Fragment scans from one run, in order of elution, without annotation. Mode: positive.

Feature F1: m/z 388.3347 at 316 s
[388.336,19%]
[284.254,24%]
[283.250,100%]
[227.001,4%]
[225.028,5%]
[223.078,5%]
[223.045,9%]
[145.027,5%]
[133.079,5%]
[132.077,75%]
[114.063,7%]
[88.044,8%]
[70.032,4%]

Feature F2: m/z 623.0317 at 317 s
[623.032,99%]
[559.014,4%]
[558.016,33%]
[541.006,10%]
[540.004,100%]
[477.986,35%]
[475.989,25%]
[457.980,6%]
[455.983,19%]
[415.967,14%]
[413.971,14%]
[395.960,5%]
[393.964,24%]
[373.957,4%]
[351.952,8%]
[333.940,4%]
[331.945,12%]
[329.948,4%]
[291.927,4%]
[289.930,6%]
[287.937,4%]
[269.925,4%]

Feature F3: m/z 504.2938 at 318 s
[504.293,20%]
[502.328,2%]
[501.324,5%]
[380.304,8%]
[325.320,7%]
[324.313,32%]
[285.260,3%]
[284.255,25%]
[283.251,100%]
[211.079,4%]
[163.049,2%]
[146.949,3%]
[102.062,7%]
[95.056,2%]

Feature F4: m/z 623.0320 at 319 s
[623.032,100%]
[558.015,36%]
[541.008,11%]
[540.004,100%]
[477.986,41%]
[475.990,26%]
[457.980,6%]
[455.983,21%]
[415.966,16%]
[413.972,17%]
[395.960,5%]
[393.964,25%]
[373.958,5%]
[353.948,5%]
[351.952,11%]
[331.944,13%]
[291.926,5%]
[290.916,5%]
[289.931,10%]
[287.935,5%]
[269.924,5%]
[125.965,5%]

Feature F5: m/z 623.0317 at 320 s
[623.032,100%]
[558.015,30%]
[541.007,11%]
[540.004,96%]
[477.985,40%]
[475.989,25%]
[457.981,6%]
[455.983,17%]
[415.966,13%]
[413.970,15%]
[393.963,21%]
[373.956,4%]
[353.945,4%]
[351.950,8%]
[333.939,4%]
[331.944,12%]
[329.948,4%]
[291.927,4%]
[290.915,4%]
[289.931,7%]
[287.936,4%]
[125.965,4%]

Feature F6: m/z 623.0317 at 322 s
[623.032,100%]
[558.015,32%]
[541.006,11%]
[540.004,97%]
[478.983,4%]
[477.986,37%]
[475.989,24%]
[457.978,6%]
[455.984,19%]
[415.966,13%]
[413.970,15%]
[395.960,4%]
[393.964,23%]
[373.957,4%]
[353.947,5%]
[351.950,9%]
[331.944,11%]
[329.949,4%]
[291.927,4%]
[290.915,5%]
[289.933,6%]
[269.923,4%]

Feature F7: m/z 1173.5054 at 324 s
[1173.507,100%]
[897.374,7%]
[811.332,8%]
[643.255,7%]
[553.216,6%]
[471.182,5%]

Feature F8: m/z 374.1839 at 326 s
[374.182,96%]
[366.687,8%]
[366.183,28%]
[365.683,41%]
[359.171,23%]
[358.672,41%]
[358.170,100%]
[350.171,16%]
[349.668,19%]
[344.653,8%]
[344.154,26%]
[342.659,7%]
[342.152,11%]
[330.141,10%]
[328.142,8%]
[283.249,22%]
[211.061,8%]
[195.066,8%]
[150.078,7%]
[149.072,27%]
[148.985,7%]
[130.979,7%]

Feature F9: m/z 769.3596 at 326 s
[769.362,100%]
[755.365,3%]
[754.367,5%]
[753.354,17%]
[752.354,30%]
[751.346,8%]
[590.263,3%]
[574.268,5%]
[559.280,7%]
[558.275,10%]
[557.262,5%]
[556.261,10%]
[543.254,2%]
[510.447,4%]
[509.455,7%]
[437.184,2%]
[198.958,3%]

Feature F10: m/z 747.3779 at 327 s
[747.378,100%]
[730.373,2%]
[693.315,1%]
[692.320,1%]
[691.314,3%]
[583.252,2%]
[569.287,1%]
[568.286,2%]
[567.266,1%]
[566.255,1%]
[538.307,1%]
[537.304,3%]
[534.278,2%]
[518.282,3%]
[517.272,1%]
[489.277,2%]
[479.215,1%]
[371.165,1%]
[353.151,1%]
[211.060,3%]
[195.065,2%]
[194.984,4%]

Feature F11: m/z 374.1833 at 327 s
[374.181,65%]
[366.684,7%]
[366.185,29%]
[365.678,52%]
[359.667,7%]
[359.174,25%]
[358.671,58%]
[358.170,100%]
[357.681,10%]
[357.182,10%]
[350.170,11%]
[349.670,27%]
[346.651,6%]
[346.154,15%]
[344.652,12%]
[344.154,16%]
[342.157,13%]
[335.651,8%]
[283.246,8%]
[223.030,8%]
[179.030,6%]
[149.075,27%]

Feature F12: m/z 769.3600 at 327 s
[769.358,100%]
[767.479,6%]
[754.342,7%]
[753.356,10%]
[752.352,26%]
[751.348,15%]
[695.285,3%]
[590.258,3%]
[575.276,3%]
[574.272,7%]
[559.284,6%]
[558.275,15%]
[556.263,8%]
[515.229,4%]
[509.454,16%]
[455.198,4%]
[409.186,3%]
[303.068,3%]
[191.086,3%]

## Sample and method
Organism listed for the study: Skin microbe isolates
Mass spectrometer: impact HD
Setting: human skin isolate
Medium: TSB
Material: culture extract of skin isolate
Extract: SPE HLB, 100% MeOH elution
Project: Human Skin Microbiome Isolates
Repository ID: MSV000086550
